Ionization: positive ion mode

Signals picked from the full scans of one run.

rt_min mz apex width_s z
3.10 112.016 1.2e1 7 -
3.10 229.155 3.4e1 3 -
3.11 112.957 1.4e1 5 -
3.11 154.999 1.1e1 4 -
3.12 186.959 3.5e1 19 -
3.17 128.954 4.4e1 4 -
3.17 110.017 1.1e1 16 -
3.20 223.111 1.8e1 4 -
3.20 114.967 1.4e1 8 -
3.22 443.019 1.4e1 3 -
3.23 307.166 6.6e1 4 -
3.23 207.065 2.9e1 4 -
3.23 154.993 1.3e1 3 -
3.25 141.960 5.1e1 59 -
3.28 111.983 1.4e1 6 -
3.31 145.929 1.4e1 8 -
3.39 130.966 5.4e1 14 -
3.39 186.956 3.9e1 4 -
3.39 114.971 1.6e1 14 -
3.42 145.930 1.3e1 6 -
3.42 112.957 1.3e1 7 -
3.42 339.102 1.4e1 3 -
3.43 147.044 4.5e1 4 -
3.44 115.968 1.2e1 3 -
3.45 112.015 1.1e1 6 -
3.48 279.142 2.0e1 3 -
3.49 186.956 3.2e1 4 -
3.50 128.952 5.8e1 34 -
3.53 145.935 1.7e1 6 -
3.55 112.015 1.2e1 4 -
3.56 439.187 2.1e1 5 -
3.57 111.980 2.0e1 2 -
3.57 100.509 1.1e1 5 -
3.58 114.072 1.0e1 13 -
3.59 115.966 1.3e1 11 -
3.59 604.123 2.3e1 4 -
3.60 338.543 1.9e1 3 -
3.61 603.130 6.2e1 3 -
3.61 564.140 1.7e1 4 -
3.62 110.019 1.0e1 3 -
3.64 501.124 2.0e1 3 -
3.66 727.187 2.3e1 4 -
3.67 449.107 2.3e1 3 -
3.67 112.957 2.1e1 9 -
3.67 143.960 1.0e1 4 -
3.68 149.944 1.2e1 4 -
3.69 186.960 2.9e1 3 -
3.69 452.170 1.4e1 5 -
3.69 209.152 1.3e1 4 -
3.70 147.049 1.7e1 4 -
3.70 114.971 1.5e1 9 -
3.70 186.956 3.5e1 14 -
3.73 110.019 1.7e1 12 -
3.73 111.986 1.6e1 6 -
3.74 111.019 3.3e1 59 -
3.75 158.000 1.9e1 4 -
3.75 145.934 1.4e1 10 -
3.75 128.950 5.1e1 9 -
3.75 112.018 1.3e1 5 -
3.77 410.179 1.0e1 4 -
3.78 452.175 1.9e1 3 -
3.78 159.964 1.1e1 4 -
3.80 597.150 6.4e1 4 -
3.80 596.158 3.3e1 5 -
3.80 1183.268 2.6e1 4 1
3.80 318.032 2.1e1 7 -
3.80 615.143 1.8e1 3 -
3.80 682.083 1.8e1 3 -
3.80 580.548 1.7e1 4 -
3.80 609.611 1.6e1 5 -
3.81 681.069 4.4e1 2 -
3.81 338.545 3.7e1 7 -
3.81 634.564 2.3e1 5 -
3.81 676.084 1.9e1 4 -
3.82 177.056 1.9e1 3 -
3.84 112.016 1.5e1 7 -
3.86 409.178 2.3e1 4 -
3.86 634.059 6.5e1 7 -
3.86 597.143 3.3e1 3 -
3.86 604.129 2.8e1 4 -
3.88 599.605 1.5e1 3 -
3.89 618.060 5.0e1 3 -
3.89 330.561 1.9e1 3 -
3.89 159.964 1.1e1 4 -
3.90 587.134 6.4e1 4 1
3.92 233.086 6.8e1 3 -
3.92 757.199 3.9e1 4 -
3.92 524.154 1.7e1 3 -
3.92 663.085 1.3e1 4 -
3.92 115.964 1.2e1 10 -
3.92 662.072 1.3e1 3 -
3.93 633.139 6.4e1 4 -
3.93 609.161 5.0e1 3 -
3.93 209.152 4.6e1 4 -
3.93 627.163 2.4e1 4 -
3.93 649.099 1.5e1 3 -
3.95 215.126 1.2e1 7 -
3.98 291.170 2.2e1 3 -
4.00 111.020 4.1e1 3 -
4.01 113.963 5.1e1 11 -
